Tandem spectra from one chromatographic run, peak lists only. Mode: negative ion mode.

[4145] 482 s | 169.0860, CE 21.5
71.0516 (215), 71.0555 (170), 125.0957 (999), 169.0860 (494)

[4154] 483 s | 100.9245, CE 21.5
70.0629 (94), 100.9245 (999)

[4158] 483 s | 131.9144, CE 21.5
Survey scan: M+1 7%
99.9243 (132), 100.9322 (58), 115.9193 (999)

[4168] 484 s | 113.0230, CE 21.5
68.9942 (999)

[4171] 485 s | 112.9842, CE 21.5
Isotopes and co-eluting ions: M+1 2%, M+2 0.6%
68.9942 (999), 112.9842 (104)

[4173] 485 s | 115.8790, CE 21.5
71.0531 (75), 99.9243 (999), 115.8780 (73)

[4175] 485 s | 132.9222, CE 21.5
100.9320 (71), 115.9193 (999), 116.9196 (41), 132.9221 (211)

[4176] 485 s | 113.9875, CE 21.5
68.9942 (999), 69.9976 (892), 97.9297 (296), 113.9877 (173)

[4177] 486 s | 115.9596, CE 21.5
99.9243 (999), 115.9605 (69)

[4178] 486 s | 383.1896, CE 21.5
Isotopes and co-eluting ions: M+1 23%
116.9273 (53), 261.9229 (18), 339.1995 (18), 383.1896 (999)

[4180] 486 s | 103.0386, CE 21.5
57.0331 (818), 71.0490 (329), 71.0542 (395), 71.0574 (179), 88.0717 (161), 96.9786 (165), 99.9245 (237), 100.9187 (162), 100.9244 (999), 103.0384 (427)

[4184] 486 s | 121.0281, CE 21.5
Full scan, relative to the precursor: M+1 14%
71.0505 (64), 71.0545 (101), 121.0281 (999)

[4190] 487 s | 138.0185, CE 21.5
54.7986 (66), 62.6742 (60), 67.7445 (62), 70.7486 (419), 138.0185 (999)

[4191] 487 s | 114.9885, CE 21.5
68.9942 (149), 97.9299 (73), 99.9243 (999)

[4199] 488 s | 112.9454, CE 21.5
68.9942 (999)

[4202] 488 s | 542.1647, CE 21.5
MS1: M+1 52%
54.0126 (127), 71.0470 (149), 71.0534 (439), 71.0570 (285), 77.0804 (113), 99.9243 (905), 154.1922 (150), 199.8505 (683), 200.8580 (999), 258.9012 (135), 383.1894 (579), 403.9217 (142), 483.1128 (139)

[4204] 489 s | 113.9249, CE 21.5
57.0330 (11), 68.9942 (382), 69.9976 (351), 70.1008 (15), 97.9299 (108), 104.1184 (10), 104.8992 (10), 113.9248 (999)

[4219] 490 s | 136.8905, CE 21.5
65.9141 (21), 66.0748 (22), 68.9923 (21), 93.0331 (75), 114.9496 (24), 136.8905 (999)

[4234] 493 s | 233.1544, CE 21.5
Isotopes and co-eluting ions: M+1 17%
55.8543 (19), 63.1029 (18), 68.4666 (19), 70.7448 (97), 78.4686 (19), 93.1562 (20), 119.1269 (19), 168.3833 (18), 172.5758 (20), 192.5764 (23), 233.1543 (999)

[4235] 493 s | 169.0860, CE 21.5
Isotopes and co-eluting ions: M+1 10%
71.0523 (225), 71.0563 (168), 125.0593 (65), 125.0958 (999), 169.0862 (475)

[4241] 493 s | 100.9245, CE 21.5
70.0615 (89), 83.9291 (14), 100.9246 (999)

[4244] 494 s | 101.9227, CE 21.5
99.9243 (999), 101.9227 (463)

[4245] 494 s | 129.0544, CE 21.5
64.9668 (305), 71.0470 (462), 71.0525 (999), 71.0562 (768), 85.0282 (325), 99.9244 (995), 124.0750 (275)

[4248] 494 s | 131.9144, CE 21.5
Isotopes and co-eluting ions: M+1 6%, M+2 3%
99.9243 (118), 100.9320 (63), 115.9193 (999)

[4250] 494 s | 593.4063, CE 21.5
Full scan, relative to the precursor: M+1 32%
63.4719 (76), 67.1038 (74), 69.6674 (999), 74.2903 (70), 74.7567 (86), 79.9354 (67), 89.7688 (76), 104.4070 (69), 147.4106 (85), 181.6220 (77), 366.1956 (76), 380.8052 (101)

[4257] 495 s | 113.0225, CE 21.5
68.9942 (999)

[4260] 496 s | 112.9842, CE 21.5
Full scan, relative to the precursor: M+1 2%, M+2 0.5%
68.9942 (999), 112.9842 (94)

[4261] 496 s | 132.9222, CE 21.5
100.9320 (71), 115.9193 (999), 116.9194 (46), 132.9221 (196)

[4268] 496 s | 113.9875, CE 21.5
68.9942 (999), 69.9976 (876), 97.9298 (247), 113.9874 (149)

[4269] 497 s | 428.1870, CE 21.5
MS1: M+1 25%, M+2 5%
76.0279 (34), 99.9244 (612), 100.9322 (222), 115.9194 (366), 144.9224 (538), 210.2231 (41), 225.0011 (34), 383.1897 (999)

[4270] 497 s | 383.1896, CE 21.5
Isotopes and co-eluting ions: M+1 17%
116.9272 (59), 139.9949 (8), 183.9609 (8), 184.8665 (9), 192.8797 (8), 383.1895 (999)

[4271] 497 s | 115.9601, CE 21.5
99.9243 (999), 115.9608 (54)

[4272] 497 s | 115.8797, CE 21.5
70.4110 (162), 99.9243 (999), 115.8787 (71)

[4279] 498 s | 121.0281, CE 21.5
53.6708 (25), 55.8192 (26), 60.4314 (30), 70.2548 (213), 76.3769 (26), 82.8321 (27), 91.1771 (27), 103.4256 (25), 121.0281 (999)

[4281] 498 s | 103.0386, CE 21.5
57.0331 (999), 70.9081 (723), 100.9244 (658), 103.0386 (455)

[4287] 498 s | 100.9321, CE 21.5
83.9294 (6), 100.9321 (999)

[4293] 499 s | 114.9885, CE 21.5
68.9942 (163), 97.9298 (124), 99.9243 (999), 114.9888 (32)

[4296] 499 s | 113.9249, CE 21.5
68.9942 (446), 69.9976 (364), 97.9298 (108), 113.9248 (999)

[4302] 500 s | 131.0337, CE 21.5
87.0437 (186), 99.9243 (479), 113.9248 (999), 131.0336 (49)

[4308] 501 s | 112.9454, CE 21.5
68.9942 (999)

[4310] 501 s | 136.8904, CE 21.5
69.8797 (166), 69.8838 (39), 82.1050 (20), 93.0332 (72), 136.8905 (999)

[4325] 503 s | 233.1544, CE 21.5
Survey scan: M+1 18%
51.3438 (18), 55.1167 (18), 66.5562 (17), 70.7440 (58), 70.7482 (47), 83.5292 (18), 92.3501 (21), 160.2923 (19), 173.0952 (17), 183.4977 (20), 185.6019 (17), 188.9405 (26), 233.1543 (999)

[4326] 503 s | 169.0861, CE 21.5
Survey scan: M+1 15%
71.0485 (210), 71.0552 (180), 71.0586 (95), 125.0958 (999), 126.0987 (64), 169.0863 (327)

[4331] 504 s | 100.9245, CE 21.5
70.0626 (115), 100.9245 (999)

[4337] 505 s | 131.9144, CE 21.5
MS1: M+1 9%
70.4811 (63), 99.9243 (117), 100.9322 (56), 115.9193 (999)

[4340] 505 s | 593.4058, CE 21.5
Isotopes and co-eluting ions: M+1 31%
71.0522 (745), 71.0560 (999), 71.0593 (562), 76.9722 (350), 89.0079 (362), 155.9408 (346), 217.0305 (398), 298.1229 (397), 370.3379 (495)

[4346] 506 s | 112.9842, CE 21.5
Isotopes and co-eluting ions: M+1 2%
68.9942 (999), 112.9842 (92)

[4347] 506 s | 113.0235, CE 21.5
68.9942 (999)

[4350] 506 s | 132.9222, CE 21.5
100.9322 (64), 115.9193 (999), 116.9195 (37), 132.9222 (187)

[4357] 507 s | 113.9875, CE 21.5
68.9942 (999), 69.9626 (179), 69.9668 (64), 69.9976 (878), 97.9298 (218), 113.9876 (151)

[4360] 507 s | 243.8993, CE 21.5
51.0385 (808), 59.0399 (817), 70.9326 (872), 169.0170 (843), 200.8521 (999)

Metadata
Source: Solanum lycopersicum
Acquired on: Thermo Q Exactive Plus Orbitrap
Study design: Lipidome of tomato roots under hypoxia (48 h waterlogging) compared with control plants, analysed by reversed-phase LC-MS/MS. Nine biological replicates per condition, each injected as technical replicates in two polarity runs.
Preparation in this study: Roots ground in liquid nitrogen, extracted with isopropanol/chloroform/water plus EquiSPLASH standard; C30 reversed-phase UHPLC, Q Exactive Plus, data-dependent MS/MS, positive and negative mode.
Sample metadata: strain: Moneymaker; material: roots; treatment: control (no waterlogging); extract: isopropanol/chloroform/methanol lipid extraction; method: C30 reversed phase, negative mode
Title: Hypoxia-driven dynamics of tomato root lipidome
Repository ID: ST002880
